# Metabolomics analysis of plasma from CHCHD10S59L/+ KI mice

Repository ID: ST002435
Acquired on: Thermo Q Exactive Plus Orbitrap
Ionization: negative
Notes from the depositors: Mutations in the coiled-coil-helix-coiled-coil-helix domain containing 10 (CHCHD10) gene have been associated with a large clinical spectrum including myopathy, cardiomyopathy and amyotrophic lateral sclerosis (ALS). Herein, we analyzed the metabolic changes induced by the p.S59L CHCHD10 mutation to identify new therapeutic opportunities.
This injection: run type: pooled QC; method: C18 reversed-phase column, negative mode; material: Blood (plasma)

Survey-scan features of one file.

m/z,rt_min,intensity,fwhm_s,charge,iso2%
335.260,13.80,2.7e5,3,1,-
666.400,13.81,2.1e5,6,-,-
652.293,13.81,3.5e5,7,1,-
556.318,13.81,4.3e5,7,-,-
832.281,13.81,1.8e5,7,-,-
506.325,13.82,4.9e5,9,1,-
638.278,13.82,3.3e5,7,-,-
312.255,13.82,2.9e5,4,-,-
767.244,13.84,7.0e5,3,1,18
770.310,13.84,6.9e5,9,1,-
764.293,13.84,3.1e5,8,1,-
639.278,13.84,2.0e5,12,1,-
249.964,13.84,1.6e5,21,-,-
696.305,13.84,3.4e5,8,1,-
636.341,13.85,3.4e5,8,1,-
838.298,13.85,2.4e5,9,1,-
650.869,13.85,2.0e5,17,-,-
651.408,13.86,1.7e5,6,-,-
421.297,13.86,3.2e5,3,1,-
171.102,13.86,2.8e5,3,-,-
173.925,13.87,4.1e5,13,-,-
372.902,13.87,2.1e5,13,-,-
100.925,13.87,4.1e5,16,-,-
650.405,13.87,4.0e5,6,-,-
452.923,13.88,7.1e5,20,-,-
565.384,13.88,2.2e5,2,-,-
440.889,13.88,2.1e5,11,-,-
384.936,13.89,1.1e6,19,-,-
446.907,13.89,7.0e5,19,-,-
496.275,13.89,2.9e5,12,-,-
508.877,13.89,1.7e5,18,-,-
164.926,13.89,2.7e5,20,-,-
317.952,13.89,1.7e5,12,-,-
588.898,13.90,2.9e5,19,-,-
656.886,13.90,1.7e5,7,-,-
830.593,13.90,1.9e5,8,1,-
802.562,13.90,1.8e5,8,-,-
198.931,13.91,3.7e5,20,-,-
326.271,13.91,3.2e5,3,1,-
451.163,13.91,2.1e5,4,1,-
529.282,13.91,6.7e5,2,1,8
102.956,13.91,4.4e5,22,-,-
587.139,13.91,1.9e5,3,1,-
157.086,13.91,1.7e5,5,-,-
450.332,13.91,1.7e5,5,-,-
389.193,13.92,2.5e5,3,1,-
520.911,13.92,3.7e5,18,-,-
104.953,13.92,1.7e5,20,-,-
519.151,13.92,1.6e5,4,-,-
321.205,13.93,3.6e5,3,-,-
383.176,13.93,3.0e5,3,-,-
457.181,13.93,1.9e5,3,-,-
297.244,13.93,4.6e5,3,-,-
382.146,13.93,3.1e5,6,-,-
832.608,13.93,2.0e5,8,-,-
682.431,13.94,3.4e5,3,1,-
449.328,13.94,4.6e5,5,-,-
712.442,13.94,3.1e5,3,-,-
740.437,13.96,1.6e5,2,-,-
253.217,13.98,1.1e6,2,1,-
241.217,13.98,5.6e5,2,-,-
61.987,13.98,4.6e5,5,-,-
293.180,13.98,1.9e5,5,-,-
100.925,13.98,1.1e6,3,-,-
100.932,13.98,7.2e5,4,-,-
489.363,13.98,3.3e5,4,1,-
854.223,13.98,3.3e5,10,1,-
101.923,13.98,2.7e5,3,-,-
370.146,13.98,2.7e5,4,-,-
549.403,13.98,2.3e5,3,-,-
325.148,13.98,2.1e5,12,-,-
375.276,13.98,1.9e5,1,-,-
114.933,13.99,1.2e6,18,-,-
312.173,13.99,9.8e5,43,-,-
780.219,13.99,5.7e5,10,-,-
391.289,13.99,5.2e5,8,1,-
133.923,13.99,4.9e5,4,-,-
110.975,13.99,4.5e5,2,-,-
224.129,13.99,4.4e5,4,-,-
97.930,13.99,4.1e5,5,-,-
848.206,13.99,3.9e5,3,-,-
582.882,13.99,3.8e5,3,-,-
279.128,13.99,3.4e5,3,-,-
380.190,13.99,2.9e5,2,-,-
327.128,13.99,2.7e5,3,-,-
397.227,13.99,2.6e5,4,-,-
351.149,13.99,2.5e5,2,-,-
417.341,13.99,2.5e5,4,-,-
339.148,13.99,2.3e5,3,-,-
142.928,13.99,2.2e5,5,-,-
323.190,13.99,2.0e5,5,-,-
301.218,13.99,2.0e5,4,-,-
429.195,13.99,1.6e5,2,-,-
786.236,13.99,1.0e6,10,-,-
535.386,13.99,5.1e5,2,-,-
256.156,13.99,4.8e5,3,-,-
145.923,13.99,4.7e5,6,-,-
84.989,13.99,3.1e5,46,-,-
307.159,13.99,2.5e5,2,-,-
325.170,13.99,2.1e5,2,-,-
171.946,13.99,2.0e5,4,-,-
83.929,13.99,1.7e5,2,-,-
720.251,14.00,2.3e5,4,-,-
327.164,14.00,2.9e5,11,-,-
313.165,14.00,2.6e5,22,-,-
655.208,14.00,1.9e5,7,-,-
433.336,14.00,1.6e5,2,-,-
401.310,14.01,2.5e5,3,-,-
149.027,14.01,2.0e5,8,-,-
159.946,14.01,1.9e5,8,-,-
513.971,14.01,1.7e5,5,-,-
134.894,14.01,5.3e5,5,-,-
781.221,14.01,2.6e5,9,-,-
136.891,14.01,2.4e5,3,-,-
555.351,14.01,3.5e5,8,-,-
662.216,14.01,1.7e5,9,-,-
225.061,14.01,1.6e5,3,-,-
640.231,14.02,2.1e5,10,-,-
737.142,14.02,7.5e5,31,-,-
787.239,14.02,4.1e5,6,-,-
514.594,14.02,3.2e5,4,1,-
585.273,14.02,3.1e5,9,-,-
512.269,14.02,2.8e5,6,-,-
614.210,14.02,2.5e5,6,1,-
588.331,14.02,2.2e5,3,-,-
690.399,14.02,2.2e5,7,-,-
225.124,14.02,1.6e5,9,-,-
712.231,14.03,1.0e6,8,1,-
719.251,14.03,8.9e5,9,-,-
485.396,14.03,4.6e5,2,-,-
571.342,14.03,4.6e5,2,1,-
572.244,14.03,4.5e5,7,1,43
299.260,14.03,2.7e5,4,-,-
622.334,14.03,2.1e5,4,-,-
628.265,14.03,1.7e5,5,-,-
417.263,14.03,2.5e5,3,-,-
401.291,14.03,2.0e5,2,-,-
732.409,14.04,2.2e5,6,-,-
654.204,14.04,3.2e5,8,-,-
513.979,14.04,2.6e5,6,-,-
668.219,14.05,3.9e5,5,-,-
271.228,14.05,4.9e5,24,1,-
118.926,14.05,4.5e5,3,-,-
132.947,14.05,2.0e5,3,-,-
736.207,14.05,1.7e5,5,-,-
572.293,14.07,5.2e5,23,1,-
341.143,14.08,9.4e5,2,1,-
806.218,14.08,4.6e5,16,1,-
370.146,14.08,4.1e5,3,1,-
738.144,14.08,2.7e5,46,-,-
514.585,14.08,1.7e5,3,-,-
669.221,14.09,1.6e5,7,-,-
241.217,14.09,3.0e5,3,-,-
428.151,14.09,1.9e5,3,-,-
119.034,14.09,1.8e5,4,-,-
285.208,14.10,5.2e5,4,-,-
313.239,14.10,4.4e5,2,1,-
592.363,14.11,4.3e5,8,1,-
794.445,14.11,1.7e5,9,-,-
299.223,14.12,3.3e5,3,1,-
101.023,14.12,2.0e5,53,-,-
694.431,14.12,3.9e5,6,1,-
463.209,14.13,7.7e5,3,1,-
457.192,14.13,3.4e5,2,1,-
531.196,14.13,3.3e5,3,1,-
864.508,14.13,1.7e5,2,1,-
599.184,14.13,1.6e5,3,-,-
726.458,14.13,7.8e5,7,1,16
427.159,14.13,4.8e5,3,1,-
525.179,14.13,2.1e5,3,1,-
456.162,14.13,1.9e5,2,1,-
457.318,14.13,1.8e5,3,1,-
328.904,14.14,2.2e5,9,-,-
432.161,14.15,1.8e5,2,1,-
507.196,14.15,4.0e5,3,1,-
569.166,14.15,2.0e5,2,-,-
403.159,14.16,7.1e5,3,1,-
433.191,14.16,4.9e5,2,1,-
526.352,14.16,4.8e5,12,-,-
575.183,14.16,2.1e5,3,-,-
439.209,14.16,8.8e5,3,1,6
480.310,14.16,4.1e5,5,-,-
501.179,14.16,3.0e5,2,-,-
584.279,14.17,1.9e5,2,-,-
419.317,14.18,5.7e5,3,1,-
299.260,14.18,5.1e5,3,-,-
455.212,14.18,1.9e5,2,-,-
704.416,14.18,2.1e5,6,1,-
113.988,14.19,5.4e5,37,-,-
401.291,14.19,3.4e5,2,-,-
325.239,14.19,3.4e5,2,-,-
649.444,14.19,2.8e5,2,1,-
643.426,14.19,2.8e5,2,1,-
581.456,14.19,2.1e5,2,1,-
690.436,14.19,2.0e5,4,1,-
409.191,14.20,1.2e6,3,1,-
483.196,14.20,8.7e5,3,1,-
477.179,14.20,7.6e5,3,1,-
619.171,14.20,2.9e5,3,1,-
681.142,14.20,2.2e5,4,1,-
711.414,14.20,2.1e5,2,1,-
466.167,14.20,2.1e5,4,1,-
687.159,14.20,1.9e5,4,1,-
393.214,14.20,1.9e5,2,1,-
424.156,14.20,1.8e5,2,-,-
551.184,14.20,5.3e5,4,1,-
545.167,14.20,4.5e5,4,-,-
613.154,14.20,3.9e5,4,-,-
331.123,14.20,2.1e5,10,-,-
429.159,14.20,1.6e5,3,-,-
749.129,14.20,1.6e5,2,-,-
102.956,14.21,5.3e5,121,-,-
408.162,14.21,2.5e5,5,-,-
114.989,14.22,1.9e5,12,-,-
354.302,14.24,2.5e5,3,1,-
114.933,14.25,7.6e5,2,-,-
118.926,14.25,4.4e5,25,-,-
304.914,14.25,4.0e5,14,-,-
396.892,14.26,2.5e5,13,-,-
440.889,14.27,3.0e5,14,-,-
639.278,14.27,2.3e5,18,-,-
433.333,14.27,8.1e5,3,1,-
508.877,14.27,2.4e5,14,-,-
342.873,14.27,2.1e5,7,-,-
576.864,14.27,1.9e5,13,-,-
501.321,14.28,2.0e5,2,1,-
832.608,14.28,2.8e5,24,-,-
804.577,14.28,1.7e5,16,-,-
114.933,14.29,7.3e5,2,-,-
491.323,14.29,3.5e5,3,1,-
184.915,14.29,3.2e5,17,-,-
327.255,14.29,1.9e5,3,-,-
115.932,14.29,3.8e5,1,-,-
718.857,14.29,1.9e5,10,-,-
112.996,14.29,1.7e5,2,-,-
650.869,14.30,3.3e5,13,-,-
582.882,14.31,5.0e5,13,-,-
372.902,14.31,2.5e5,14,-,-
853.566,14.31,1.0e6,7,-,-
636.388,14.31,5.2e5,9,-,-
449.151,14.31,2.5e5,8,-,-
698.426,14.32,2.9e5,4,-,-
509.396,14.32,1.7e5,2,1,-
100.925,14.33,4.6e5,6,-,-
847.547,14.33,1.9e5,6,-,-
854.568,14.33,2.9e5,6,-,-
552.368,14.34,3.3e5,10,1,-
637.392,14.34,1.7e5,6,-,-
341.306,14.35,1.9e5,2,-,-
299.223,14.36,2.0e5,5,1,-
145.923,14.36,2.9e5,13,-,-
429.301,14.36,1.9e5,3,-,-
421.297,14.36,1.6e5,3,-,-
329.249,14.37,6.8e5,2,1,-
100.925,14.37,4.1e5,3,-,-
115.932,14.37,3.3e5,4,-,-
115.907,14.37,2.7e5,2,-,-
173.925,14.38,4.7e5,12,-,-
313.239,14.38,1.6e5,4,-,-
159.946,14.39,1.7e5,6,-,-
626.322,14.39,1.6e5,6,1,-
654.309,14.39,3.9e5,14,-,-
840.313,14.40,3.3e5,6,-,-
850.547,14.40,2.5e5,8,-,-
395.278,14.40,4.9e5,2,-,-
766.309,14.40,3.9e5,5,1,-
640.294,14.40,3.7e5,6,-,-
224.129,14.40,2.2e5,9,-,-
722.462,14.40,1.8e5,5,-,-
772.326,14.41,8.8e5,6,1,10
377.273,14.41,4.9e5,59,1,-
698.321,14.41,4.5e5,6,1,-
558.334,14.41,4.4e5,6,1,-
256.156,14.41,2.5e5,9,-,-
622.373,14.41,2.4e5,8,-,-
509.344,14.41,1.9e5,5,-,-
641.296,14.42,1.9e5,3,-,-
655.312,14.42,1.6e5,9,1,-
508.341,14.42,5.9e5,8,-,-
834.296,14.42,2.3e5,6,-,-
384.162,14.43,3.6e5,6,1,-
269.188,14.43,1.9e5,2,-,-
560.331,14.43,1.8e5,6,-,-
392.292,14.43,1.7e5,7,-,-
442.167,14.45,3.5e5,5,-,-
533.456,14.45,1.7e5,2,1,-
657.141,14.45,2.3e5,5,-,-
610.392,14.45,2.0e5,2,1,31
437.201,14.45,1.9e5,4,-,-
369.214,14.45,1.7e5,3,-,-
453.179,14.46,8.3e5,3,1,-
589.154,14.46,4.3e5,5,1,-
595.171,14.46,4.3e5,3,1,-
353.164,14.46,2.7e5,2,1,-
400.156,14.46,2.6e5,5,1,-
405.160,14.46,1.8e5,3,-,-
114.989,14.46,1.8e5,12,-,-
725.129,14.46,1.7e5,5,-,-
664.419,14.46,1.6e5,3,-,-
385.191,14.46,1.1e6,3,1,4
459.196,14.46,1.0e6,3,1,-
527.183,14.46,6.1e5,3,1,-
521.166,14.46,5.3e5,4,1,-
601.444,14.46,2.3e5,3,1,-
669.432,14.46,2.1e5,3,1,-
731.402,14.46,1.9e5,2,1,-
799.389,14.46,1.7e5,2,1,-
737.419,14.46,1.6e5,2,1,-
305.249,14.46,6.4e5,4,1,-
663.159,14.46,2.3e5,4,-,-
595.426,14.46,2.0e5,3,-,-
663.414,14.47,2.2e5,3,-,-
403.164,14.47,4.3e5,4,1,-
341.270,14.47,2.0e5,4,-,-
447.333,14.49,2.8e5,3,1,-
399.255,14.49,2.7e5,3,1,-
281.143,14.49,2.5e5,10,-,-
329.249,14.50,5.8e5,2,1,-
375.255,14.51,4.6e5,2,1,-
402.302,14.51,1.8e5,3,-,-
498.931,14.52,4.5e5,10,1,-
401.310,14.52,1.8e5,21,-,-
114.933,14.53,7.4e5,7,-,-
117.924,14.53,4.7e5,5,-,-
678.436,14.53,2.3e5,5,1,-
242.176,14.54,2.7e5,3,-,-
100.932,14.54,2.6e5,10,-,-
100.925,14.54,4.5e5,11,-,-
97.930,14.55,2.1e5,16,-,-
834.296,14.55,1.6e5,5,-,-
656.886,14.56,2.6e5,8,-,-
718.857,14.56,2.2e5,6,-,-
351.255,14.57,8.2e5,2,1,-
305.249,14.57,5.6e5,3,1,-
595.382,14.57,2.9e5,11,-,-
704.452,14.57,2.0e5,4,1,-
118.926,14.58,4.5e5,63,-,-
173.925,14.59,4.0e5,6,-,-
508.877,14.59,2.3e5,7,-,-
594.378,14.59,8.5e5,11,-,-
576.864,14.59,2.2e5,7,-,-
339.164,14.59,1.7e5,18,-,-
662.366,14.59,1.6e5,6,-,-
89.023,14.60,8.7e5,49,-,-
453.271,14.60,3.2e5,2,1,-
410.177,14.62,2.9e5,6,-,-
724.442,14.62,2.9e5,6,1,-
295.185,14.62,2.0e5,11,-,-
186.113,14.62,1.9e5,6,-,-
395.229,14.62,1.7e5,3,-,-
496.275,14.62,1.6e5,9,-,-
740.473,14.62,1.6e5,6,1,-
547.182,14.62,4.9e5,5,-,-
751.144,14.62,1.8e5,5,-,-
721.462,14.63,2.2e5,2,1,20
429.179,14.63,4.8e5,3,1,32
653.475,14.63,3.3e5,2,1,-
689.174,14.63,2.3e5,4,1,-
585.487,14.63,2.0e5,2,1,-
485.212,14.64,1.1e6,3,1,4
479.195,14.64,7.8e5,4,1,-
327.255,14.64,4.4e5,2,1,-
615.169,14.64,4.3e5,5,1,-
468.183,14.64,3.3e5,4,1,-
647.458,14.64,2.4e5,2,1,-
683.157,14.64,2.2e5,5,-,-
563.505,14.64,1.9e5,2,1,-
715.446,14.64,1.9e5,2,1,-
379.180,14.64,1.6e5,2,-,-
114.933,14.64,6.8e5,2,-,-
553.199,14.64,6.2e5,3,1,-
621.186,14.64,3.9e5,3,1,-
355.265,14.64,3.2e5,2,1,-
426.172,14.64,2.3e5,3,1,-
548.186,14.64,1.7e5,2,-,-
100.932,14.65,2.1e5,3,-,-
760.439,14.66,1.7e5,5,1,-
429.155,14.67,3.5e5,18,-,-
362.171,14.67,2.0e5,17,-,-
692.452,14.67,8.4e5,6,1,-
295.175,14.67,4.8e5,21,1,-
100.925,14.70,5.2e5,8,-,-
361.167,14.70,1.1e6,21,-,-
497.142,14.70,2.0e5,17,-,-
341.180,14.70,2.0e5,17,-,-
146.997,14.70,1.9e5,15,-,-
114.989,14.70,1.9e5,12,-,-
115.907,14.71,2.8e5,3,-,-
331.265,14.72,3.6e5,2,1,-
101.923,14.75,1.6e5,8,-,-
100.932,14.77,7.3e5,1,-,-
754.489,14.77,4.0e5,6,1,14
145.923,14.77,3.4e5,26,-,-
328.904,14.77,2.3e5,34,-,-
722.463,14.77,1.6e5,5,1,-
260.902,14.79,1.8e5,42,-,-
583.382,14.79,1.7e5,7,-,-
832.537,14.80,2.1e5,14,-,-
582.379,14.80,5.1e5,11,-,-
327.255,14.82,5.8e5,3,1,-
